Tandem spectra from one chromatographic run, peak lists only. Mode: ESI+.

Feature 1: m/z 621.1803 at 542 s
103.0507 (5), 131.0498 (15), 163.0397 (100), 164.0388 (7), 181.0508 (11), 279.0974 (5), 307.0794 (6), 325.1002 (9)

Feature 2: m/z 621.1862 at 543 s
131.0491 (19), 149.0588 (6), 163.0392 (100), 164.0427 (8), 181.0576 (8), 279.0979 (6), 307.0838 (5), 311.0963 (2), 325.0956 (11)

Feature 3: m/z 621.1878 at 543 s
122.0822 (2), 131.0487 (16), 132.0538 (3), 149.0601 (10), 163.0401 (100), 164.0413 (8), 181.0491 (9), 273.2920 (2), 279.0943 (5), 279.1419 (3), 307.0857 (6), 308.0807 (3), 311.0859 (2), 325.0941 (16)

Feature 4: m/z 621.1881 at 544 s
121.0648 (2), 131.0483 (16), 149.0587 (3), 163.0393 (100), 164.0413 (9), 181.0508 (8), 279.0997 (6), 280.2106 (2), 307.0920 (4), 325.0940 (14), 326.0877 (3)

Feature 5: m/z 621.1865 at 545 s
131.0527 (10), 149.0612 (4), 163.0396 (100), 164.0444 (9), 165.0451 (2), 181.0483 (4), 279.1026 (3), 307.0781 (7), 311.0845 (2), 325.0884 (11), 326.0976 (4), 327.0930 (2)

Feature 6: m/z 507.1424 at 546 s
121.0680 (6), 179.0744 (11), 345.0978 (100), 346.0935 (21)

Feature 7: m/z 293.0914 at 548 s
83.0488 (3), 91.0537 (5), 119.0492 (17), 131.0500 (5), 147.0438 (100), 148.0479 (11)

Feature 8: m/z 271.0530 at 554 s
91.0531 (19), 93.0791 (36), 95.0847 (36), 105.0702 (30), 119.0471 (32), 121.1068 (29), 153.0180 (100), 159.1235 (55), 201.1666 (56), 256.0792 (23)

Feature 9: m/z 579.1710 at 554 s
91.0547 (5), 105.0316 (10), 131.0485 (29), 147.0446 (100), 148.0482 (13), 149.0731 (7), 253.0853 (10), 275.8162 (5), 283.1105 (4), 291.0821 (8), 293.0461 (4), 309.1037 (5), 309.1297 (8), 310.1003 (5)

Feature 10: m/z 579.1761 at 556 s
105.0380 (4), 119.0474 (5), 131.0494 (10), 147.0446 (100), 148.0486 (15), 149.0614 (10), 165.0553 (6), 253.0987 (11), 309.1016 (6)

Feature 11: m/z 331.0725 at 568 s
79.0623 (24), 81.0788 (20), 93.0682 (31), 131.0546 (38), 149.0589 (25), 270.0575 (52), 315.0531 (100), 316.0540 (63)

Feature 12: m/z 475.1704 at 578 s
69.0332 (3), 85.0280 (5), 97.0302 (5), 105.1214 (3), 107.0872 (5), 119.0754 (3), 127.0441 (6), 133.0668 (25), 134.0679 (4), 135.0712 (3), 145.0498 (6), 149.0515 (3), 151.0763 (100), 151.1573 (5), 152.0776 (10), 152.1741 (3), 163.0618 (2), 166.8666 (2), 173.0517 (3), 201.1704 (3), 219.1798 (3), 293.1044 (3)

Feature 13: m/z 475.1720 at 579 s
85.0280 (4), 91.0552 (3), 97.0319 (5), 99.0443 (5), 109.0268 (3), 123.0778 (3), 127.0383 (8), 131.0510 (3), 133.0653 (23), 134.0697 (4), 145.0472 (6), 151.0748 (100), 152.0811 (12)

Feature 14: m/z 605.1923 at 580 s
103.0598 (3), 119.0456 (3), 131.0502 (24), 147.0438 (100), 148.0436 (7), 149.0669 (5), 165.0621 (5), 175.0299 (3), 279.1071 (4), 280.0969 (3), 291.0904 (8), 309.0952 (18), 310.0992 (3)

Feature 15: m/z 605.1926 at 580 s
119.0461 (3), 121.0713 (2), 131.0513 (18), 147.0444 (100), 148.0469 (8), 149.0598 (9), 165.0562 (6), 166.0605 (2), 279.1048 (9), 291.0885 (5), 309.0984 (11), 310.1003 (2), 321.2660 (2)

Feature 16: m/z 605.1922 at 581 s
131.0500 (22), 147.0445 (100), 148.0462 (10), 149.0579 (4), 165.0530 (10), 173.0454 (2), 279.1022 (7), 291.0898 (3), 293.1081 (2), 309.0981 (17), 310.1063 (3)

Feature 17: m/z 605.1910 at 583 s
103.0536 (2), 131.0483 (25), 132.0505 (3), 147.0434 (100), 148.0473 (10), 149.0602 (7), 165.0544 (9), 279.0987 (8), 279.1501 (2), 291.0845 (7), 293.1024 (2), 309.0954 (15), 310.1015 (3)

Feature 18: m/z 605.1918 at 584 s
121.0645 (3), 131.0488 (36), 132.0558 (4), 147.0444 (100), 148.0479 (19), 149.0616 (6), 165.0553 (9), 166.0495 (2), 279.0998 (10), 280.1137 (3), 291.0828 (6), 309.0974 (18), 310.1046 (3)

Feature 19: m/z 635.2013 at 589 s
121.1179 (5), 131.0481 (15), 149.1506 (5), 177.0558 (100), 178.0623 (5), 279.1010 (13), 339.1033 (25)

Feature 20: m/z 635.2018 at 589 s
131.0499 (7), 177.0547 (100), 178.0592 (15), 279.0966 (3), 321.1174 (4), 339.1061 (13), 618.7632 (3)

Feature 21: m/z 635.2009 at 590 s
131.0498 (11), 145.0350 (2), 149.0596 (2), 177.0552 (100), 178.0557 (12), 195.0678 (3), 279.1071 (5), 321.0943 (11), 339.1057 (9), 340.1173 (5)

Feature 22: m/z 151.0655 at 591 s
65.0393 (20), 66.0456 (5), 67.0531 (32), 77.0378 (56), 78.0452 (8), 79.0553 (90), 81.0710 (11), 91.0542 (53), 92.0585 (12), 93.0686 (15), 95.0863 (31), 103.0559 (22), 104.0574 (11), 105.0699 (100), 118.0491 (5), 133.0636 (40)

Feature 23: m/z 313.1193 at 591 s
79.0531 (8), 91.0527 (5), 93.0708 (2), 95.0865 (7), 105.0701 (15), 107.0862 (7), 123.0859 (3), 133.0663 (12), 151.0754 (100), 152.0811 (9)

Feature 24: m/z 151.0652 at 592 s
65.0381 (14), 67.0541 (26), 77.0387 (65), 78.0434 (7), 79.0539 (73), 80.0602 (12), 81.0322 (4), 81.0717 (5), 91.0551 (78), 92.0619 (9), 93.0692 (13), 95.0485 (6), 95.0864 (22), 103.0546 (41), 105.0699 (100), 106.0748 (5), 107.0878 (4), 108.0594 (4), 123.0806 (6), 133.0632 (24), 134.0653 (5), 135.0620 (4)

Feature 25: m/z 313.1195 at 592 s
67.0538 (2), 79.0533 (9), 85.0297 (4), 91.0566 (6), 95.0891 (5), 105.0702 (17), 107.0860 (7), 123.0807 (6), 133.0644 (11), 134.0684 (2), 151.0761 (100), 152.0792 (11)

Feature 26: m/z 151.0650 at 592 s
65.0387 (10), 67.0540 (20), 77.0384 (45), 78.0408 (5), 79.0550 (70), 80.0607 (7), 81.0409 (3), 81.0724 (9), 82.0731 (3), 91.0554 (48), 92.0617 (5), 93.0682 (14), 95.0857 (21), 103.0553 (28), 104.0584 (4), 105.0699 (100), 106.0760 (5), 107.0486 (3), 108.0586 (5), 109.0615 (3), 133.0654 (14), 134.0684 (4)

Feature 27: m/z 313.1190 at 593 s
79.0539 (6), 85.0279 (2), 91.0541 (6), 95.0856 (7), 105.0711 (11), 106.0745 (2), 107.0883 (6), 109.0648 (2), 123.0783 (3), 133.0649 (13), 151.0761 (100), 152.0783 (9)

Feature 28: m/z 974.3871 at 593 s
133.0643 (3), 135.0666 (2), 151.0763 (49), 152.0797 (4), 281.1228 (4), 282.1189 (4), 282.1621 (2), 313.1274 (100), 314.1306 (13), 314.1754 (5), 315.1256 (4), 475.1930 (3), 496.2143 (27), 497.2253 (9), 736.7916 (2), 827.5424 (2)

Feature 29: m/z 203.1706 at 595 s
67.0548 (16), 69.0699 (20), 77.0368 (9), 79.0534 (16), 81.0711 (20), 91.0538 (37), 93.0701 (18), 95.0866 (35), 105.0696 (100), 107.0829 (18), 109.1004 (15), 119.0857 (49), 121.1019 (26), 131.0842 (16), 131.1122 (10), 133.1009 (37), 134.1007 (9), 145.1044 (18), 147.1147 (49), 148.1192 (18), 159.1173 (8), 161.1356 (9)

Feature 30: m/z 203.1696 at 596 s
67.0547 (19), 69.0704 (15), 79.0533 (23), 81.0717 (19), 91.0536 (45), 93.0683 (20), 95.0863 (43), 105.0696 (100), 105.1031 (7), 106.0737 (7), 107.0860 (33), 109.1030 (24), 119.0862 (75), 121.1002 (13), 129.0696 (7), 131.0868 (11), 133.1018 (44), 145.1004 (13), 147.1163 (63), 148.1159 (8), 160.1229 (7), 161.1357 (13)

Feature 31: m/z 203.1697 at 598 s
67.0540 (27), 69.0699 (13), 79.0545 (20), 81.0699 (25), 91.0556 (36), 93.0694 (29), 95.0856 (45), 105.0687 (94), 106.0735 (12), 107.0852 (34), 109.1024 (20), 117.0683 (11), 119.0851 (60), 120.0893 (9), 121.0992 (14), 131.0892 (14), 133.1008 (37), 145.1001 (33), 147.1182 (100), 148.1193 (7), 159.1147 (9), 161.1321 (21)

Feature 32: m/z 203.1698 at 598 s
67.0550 (19), 79.0542 (21), 81.0699 (35), 91.0536 (49), 93.0702 (27), 95.0865 (60), 105.0696 (100), 106.0761 (9), 107.0870 (32), 109.1014 (23), 117.0700 (12), 118.0758 (10), 119.0853 (73), 120.0894 (9), 123.1165 (14), 131.0879 (18), 132.0905 (11), 133.1007 (51), 145.1030 (21), 147.1168 (70), 159.1152 (11), 161.1332 (14)

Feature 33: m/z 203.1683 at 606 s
67.0543 (17), 69.0707 (17), 79.0530 (22), 81.0694 (36), 91.0536 (37), 93.0695 (11), 95.0877 (40), 96.0889 (7), 105.0684 (100), 106.0707 (11), 107.0834 (18), 109.1008 (30), 117.0700 (6), 119.0847 (53), 121.1039 (14), 131.0859 (7), 133.1007 (44), 145.1020 (17), 146.1068 (7), 147.1160 (83), 148.1182 (12), 161.1325 (16)

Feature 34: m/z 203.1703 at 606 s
67.0537 (22), 79.0533 (26), 81.0688 (30), 91.0531 (30), 93.0708 (16), 95.0863 (36), 96.0881 (6), 105.0693 (100), 106.0728 (6), 107.0877 (18), 109.1012 (18), 117.0769 (11), 119.0847 (55), 121.1019 (17), 131.0841 (16), 132.0916 (6), 133.1025 (37), 134.1047 (8), 145.1061 (10), 147.1176 (82), 148.1234 (9), 161.1345 (16)

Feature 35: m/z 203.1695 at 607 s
67.0550 (20), 69.0701 (13), 79.0556 (12), 81.0717 (22), 91.0539 (38), 93.0712 (28), 95.0852 (38), 105.0706 (100), 106.0750 (12), 107.0861 (16), 109.1017 (19), 117.0703 (8), 119.0846 (82), 120.0896 (9), 121.0985 (12), 131.0835 (9), 133.1007 (41), 134.1059 (10), 145.0997 (15), 147.1175 (84), 159.1165 (7), 161.1328 (8)

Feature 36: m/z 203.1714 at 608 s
67.0551 (16), 77.0412 (6), 79.0534 (11), 81.0700 (18), 91.0538 (29), 93.0694 (24), 95.0840 (60), 105.0700 (100), 106.0742 (13), 107.0833 (14), 109.1015 (38), 117.0718 (8), 119.0836 (63), 121.1080 (9), 131.0861 (11), 133.1008 (54), 145.1015 (22), 147.1165 (76), 148.1190 (10), 148.1575 (6), 160.1283 (8), 161.1306 (19)

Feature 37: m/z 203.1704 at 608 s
67.0521 (22), 69.0684 (13), 79.0552 (12), 81.0704 (18), 91.0544 (37), 93.0706 (24), 95.0855 (48), 105.0692 (100), 106.0733 (12), 107.0863 (21), 109.1000 (25), 118.0752 (6), 119.0864 (74), 120.0869 (11), 121.1015 (12), 131.0856 (17), 132.0897 (11), 133.1011 (27), 145.1014 (14), 147.1177 (73), 148.1224 (9), 160.1229 (9)

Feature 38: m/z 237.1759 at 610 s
81.0705 (5), 93.0683 (9), 95.0876 (7), 97.0668 (17), 105.0687 (17), 109.1024 (12), 111.0811 (57), 121.1027 (9), 123.1013 (5), 131.0827 (9), 135.0812 (15), 135.1166 (8), 147.1169 (20), 159.1192 (7), 161.1303 (6), 163.1139 (14), 164.1162 (7), 189.1264 (30), 204.1503 (77), 205.1547 (15), 219.1735 (100), 220.1772 (20)

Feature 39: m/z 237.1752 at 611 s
69.0700 (4), 81.0710 (5), 93.0666 (6), 97.0657 (14), 105.0694 (9), 107.0867 (6), 109.1015 (13), 111.0807 (49), 119.0867 (6), 121.1001 (6), 135.0772 (10), 135.1181 (8), 145.0980 (6), 147.1185 (15), 159.1158 (6), 163.1119 (18), 164.1166 (5), 189.1279 (27), 204.1509 (68), 205.1567 (9), 219.1758 (100), 220.1761 (15)

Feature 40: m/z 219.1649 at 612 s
67.0536 (20), 69.0676 (11), 81.0686 (14), 91.0516 (13), 93.0710 (26), 97.0635 (33), 105.0713 (42), 107.0860 (21), 109.0994 (16), 111.0808 (64), 117.0690 (11), 119.0841 (22), 121.1009 (15), 123.1143 (11), 133.1004 (12), 145.0992 (15), 147.1201 (32), 163.1108 (28), 189.1271 (83), 190.1274 (12), 204.1508 (100), 205.1552 (18)

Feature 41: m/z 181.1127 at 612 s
67.0547 (13), 77.0376 (16), 79.0539 (35), 81.0697 (15), 91.0544 (42), 93.0715 (76), 95.0855 (63), 97.0639 (12), 105.0692 (32), 107.0472 (9), 107.0855 (100), 108.0928 (8), 111.0775 (9), 119.0845 (19), 120.0912 (8), 121.0665 (15), 121.1003 (50), 122.1020 (11), 135.1176 (48), 139.0707 (9), 145.1030 (17), 163.1136 (30)

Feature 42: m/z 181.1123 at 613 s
69.0374 (9), 69.0698 (14), 77.0392 (18), 79.0547 (43), 81.0694 (22), 83.0484 (9), 91.0544 (39), 93.0697 (100), 95.0864 (34), 97.0630 (16), 105.0699 (32), 107.0512 (12), 107.0866 (79), 117.0702 (11), 119.0872 (15), 121.0657 (41), 121.1009 (47), 123.0791 (13), 135.1178 (68), 139.0753 (14), 145.1029 (18), 163.1126 (26)

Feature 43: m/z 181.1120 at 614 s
67.0540 (11), 69.0276 (8), 69.0676 (9), 77.0402 (18), 79.0546 (24), 81.0674 (36), 83.0515 (8), 91.0542 (55), 93.0699 (74), 95.0851 (53), 105.0718 (24), 107.0500 (15), 107.0847 (100), 109.0968 (8), 119.0880 (10), 120.0904 (9), 121.0646 (17), 121.1015 (31), 135.1171 (61), 139.0761 (15), 145.1024 (33), 163.1117 (24)

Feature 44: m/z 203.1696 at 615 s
67.0536 (32), 69.0680 (15), 79.0520 (9), 81.0686 (35), 83.0841 (6), 91.0550 (18), 93.0701 (26), 95.0859 (100), 105.0696 (68), 107.0858 (17), 109.1022 (47), 119.0851 (50), 121.1002 (19), 123.1169 (25), 131.0875 (9), 133.1008 (26), 145.1017 (17), 147.1174 (38), 160.1268 (7), 161.1323 (8), 173.1303 (17), 188.1552 (11)

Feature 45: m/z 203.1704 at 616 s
67.0543 (26), 69.0711 (8), 79.0524 (16), 81.0694 (43), 91.0528 (19), 93.0698 (17), 95.0855 (100), 96.0874 (7), 105.0701 (64), 107.0863 (12), 109.1010 (42), 119.0863 (46), 121.0998 (21), 123.1163 (26), 131.0854 (9), 133.1010 (20), 145.1029 (22), 147.1171 (46), 148.1212 (8), 161.1347 (9), 173.1371 (13), 188.1576 (7)

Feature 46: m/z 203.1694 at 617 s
67.0543 (31), 69.0693 (11), 79.0538 (18), 81.0689 (61), 83.0838 (10), 91.0545 (18), 93.0681 (23), 95.0855 (100), 96.0872 (9), 105.0700 (51), 107.0830 (16), 109.1006 (48), 119.0872 (47), 121.1008 (16), 123.1185 (34), 124.1222 (9), 133.1022 (18), 145.1025 (10), 146.1059 (8), 147.1166 (40), 173.1299 (15), 188.1547 (9)

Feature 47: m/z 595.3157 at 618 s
93.0640 (3), 117.0547 (3), 123.1184 (6), 137.0635 (4), 145.0264 (4), 147.0423 (9), 149.1836 (3), 177.0562 (100), 177.1581 (4), 178.0573 (19), 179.0679 (10), 201.1139 (3), 201.1633 (4), 242.2017 (4), 333.2087 (3), 365.2437 (7), 366.2475 (5), 383.2567 (3), 577.4037 (3)

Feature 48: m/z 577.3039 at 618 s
89.0335 (5), 119.0488 (5), 121.0652 (4), 123.1233 (6), 137.0589 (15), 145.0320 (7), 147.0473 (8), 147.1152 (4), 149.1306 (4), 177.0553 (100), 178.0548 (13), 179.0754 (5), 201.2211 (5), 241.1982 (6), 257.1490 (6), 365.2459 (6)

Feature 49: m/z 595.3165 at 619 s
123.1183 (3), 137.0589 (3), 145.0272 (5), 147.0482 (2), 149.1325 (3), 177.0551 (100), 178.0552 (11), 179.0701 (8), 203.2010 (2), 229.1233 (2), 365.2449 (12), 366.2520 (3), 367.2667 (2), 383.2626 (3)

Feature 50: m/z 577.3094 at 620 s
109.0982 (5), 123.1155 (5), 137.0670 (5), 145.0348 (5), 147.0429 (10), 149.0606 (6), 149.1293 (8), 163.0729 (6), 177.0559 (100), 178.0605 (11), 201.1059 (5), 229.1320 (5), 257.1542 (5), 365.2484 (14), 365.3319 (6), 366.2369 (4)

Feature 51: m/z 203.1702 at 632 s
67.0532 (37), 69.0693 (17), 79.0537 (18), 81.0702 (31), 91.0525 (36), 93.0694 (31), 95.0852 (58), 105.0699 (73), 106.0710 (9), 107.0830 (18), 109.1007 (42), 119.0858 (100), 120.0900 (7), 121.1018 (17), 123.1188 (15), 131.0840 (11), 133.1010 (38), 145.0996 (15), 147.1181 (82), 159.1140 (8), 161.1324 (15), 174.1393 (7)

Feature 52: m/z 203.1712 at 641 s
67.0563 (22), 81.0687 (26), 91.0552 (10), 93.0689 (18), 95.0868 (46), 96.0896 (7), 105.0694 (100), 106.0719 (7), 107.0868 (20), 109.1020 (27), 117.0710 (10), 119.0869 (60), 121.1020 (18), 131.0899 (8), 133.1024 (22), 134.1065 (10), 135.1158 (7), 145.1029 (17), 147.1180 (46), 148.1222 (11), 159.1242 (7), 161.1314 (15)

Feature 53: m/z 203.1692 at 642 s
67.0548 (6), 69.0671 (12), 79.0539 (17), 81.0694 (32), 91.0528 (51), 93.0688 (28), 95.0867 (47), 105.0706 (100), 106.0745 (9), 107.0856 (20), 109.1027 (20), 117.0700 (10), 119.0872 (68), 121.1028 (8), 131.0870 (7), 133.1025 (39), 145.1005 (8), 146.1106 (6), 147.1182 (69), 148.1211 (10), 159.1211 (6), 161.1307 (12)

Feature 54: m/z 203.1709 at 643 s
67.0531 (20), 69.0679 (8), 79.0533 (10), 81.0685 (33), 91.0549 (29), 93.0684 (21), 95.0850 (49), 105.0693 (100), 107.0853 (22), 109.1002 (21), 118.0792 (8), 119.0851 (57), 120.0902 (8), 121.1014 (18), 123.1138 (8), 131.0838 (18), 133.1021 (31), 145.1028 (16), 146.1072 (8), 147.1180 (76), 148.1213 (8), 161.1342 (10)

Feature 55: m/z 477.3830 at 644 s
107.0853 (5), 133.1027 (10), 147.1179 (9), 160.1478 (5), 203.1810 (100), 204.1848 (13), 219.1747 (10), 221.1918 (23), 384.2232 (6)

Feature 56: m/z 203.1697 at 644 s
67.0543 (12), 69.0678 (10), 81.0712 (18), 91.0547 (27), 93.0713 (11), 95.0855 (43), 105.0698 (100), 106.0768 (9), 107.0862 (17), 109.1006 (23), 117.0680 (9), 119.0848 (55), 120.0911 (7), 121.1008 (9), 123.1218 (7), 131.0849 (8), 133.1014 (29), 145.1024 (22), 147.1194 (71), 148.1206 (10), 160.1262 (9), 161.1305 (15)

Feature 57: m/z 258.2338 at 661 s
79.0522 (5), 81.0694 (12), 82.0748 (4), 93.0697 (17), 95.0851 (31), 96.0859 (4), 97.1012 (11), 107.0842 (12), 109.1025 (32), 111.1167 (4), 121.1031 (5), 123.1173 (85), 124.1243 (10), 135.1172 (58), 136.1315 (7), 149.1311 (100), 150.1388 (6), 163.1479 (8), 205.1947 (50), 206.1978 (8)

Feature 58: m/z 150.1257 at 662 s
65.0380 (10), 67.0535 (16), 69.0679 (14), 77.0371 (66), 78.0444 (5), 79.0541 (56), 80.0545 (9), 81.0687 (56), 91.0538 (86), 92.0576 (12), 93.0702 (100), 94.0730 (11), 95.0472 (8), 95.0835 (10), 105.0440 (8), 105.0689 (11), 107.0858 (52), 108.0896 (11), 119.0659 (5), 121.1007 (8)

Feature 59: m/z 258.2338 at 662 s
67.0541 (6), 69.0733 (2), 81.0707 (11), 93.0706 (10), 95.0861 (16), 97.1011 (9), 107.0843 (6), 108.0940 (3), 109.1006 (34), 111.1196 (3), 121.1047 (3), 123.1163 (100), 124.1233 (9), 135.1165 (56), 136.1210 (12), 149.1313 (83), 149.1709 (7), 150.1385 (10), 163.1481 (3), 165.1595 (3), 205.1945 (49), 206.2025 (7)

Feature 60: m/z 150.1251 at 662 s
65.0383 (8), 67.0554 (9), 69.0689 (20), 77.0385 (55), 78.0426 (10), 79.0530 (63), 80.0574 (10), 81.0696 (59), 82.0735 (3), 91.0546 (84), 92.0580 (11), 93.0691 (100), 94.0726 (14), 95.0503 (6), 95.0882 (9), 103.0525 (5), 105.0688 (26), 107.0851 (42), 108.0902 (6), 119.0874 (7), 121.0993 (6)

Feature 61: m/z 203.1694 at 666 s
67.0532 (36), 69.0695 (20), 77.0373 (8), 79.0530 (32), 81.0691 (100), 91.0539 (30), 93.0703 (77), 95.0856 (99), 96.0897 (9), 105.0706 (51), 107.0862 (63), 109.1017 (48), 119.0844 (34), 121.1005 (27), 123.1171 (73), 133.1013 (13), 135.1172 (37), 145.1016 (16), 147.1176 (30), 149.1327 (45), 160.1224 (10), 173.1335 (9)

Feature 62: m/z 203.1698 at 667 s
67.0538 (39), 69.0704 (17), 77.0407 (6), 79.0539 (23), 81.0698 (77), 91.0535 (18), 93.0699 (67), 95.0857 (100), 105.0697 (52), 107.0852 (43), 109.1003 (41), 119.0850 (46), 121.0997 (27), 123.1166 (58), 133.1018 (18), 135.1169 (29), 145.0992 (13), 147.1172 (31), 149.1316 (28), 160.1211 (7), 173.1311 (11), 188.1573 (6)

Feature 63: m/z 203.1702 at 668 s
67.0539 (38), 69.0688 (17), 79.0541 (21), 81.0693 (71), 91.0546 (23), 93.0700 (46), 95.0854 (100), 105.0693 (58), 107.0852 (46), 109.1001 (45), 119.0850 (45), 121.1011 (25), 123.1162 (48), 133.1002 (22), 135.1167 (16), 145.1010 (18), 147.1161 (34), 149.1340 (12), 160.1219 (10), 161.1331 (10), 173.1333 (20), 188.1540 (12)

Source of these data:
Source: Eremophila dichroantha
Instrument: micrOTOF-Q II
Study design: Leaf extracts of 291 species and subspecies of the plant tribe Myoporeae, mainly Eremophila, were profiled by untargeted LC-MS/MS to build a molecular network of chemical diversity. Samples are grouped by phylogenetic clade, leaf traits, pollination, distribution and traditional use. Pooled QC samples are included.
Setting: southwestern temperate
Phylogenetic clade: h
Material: leaf extract
Title: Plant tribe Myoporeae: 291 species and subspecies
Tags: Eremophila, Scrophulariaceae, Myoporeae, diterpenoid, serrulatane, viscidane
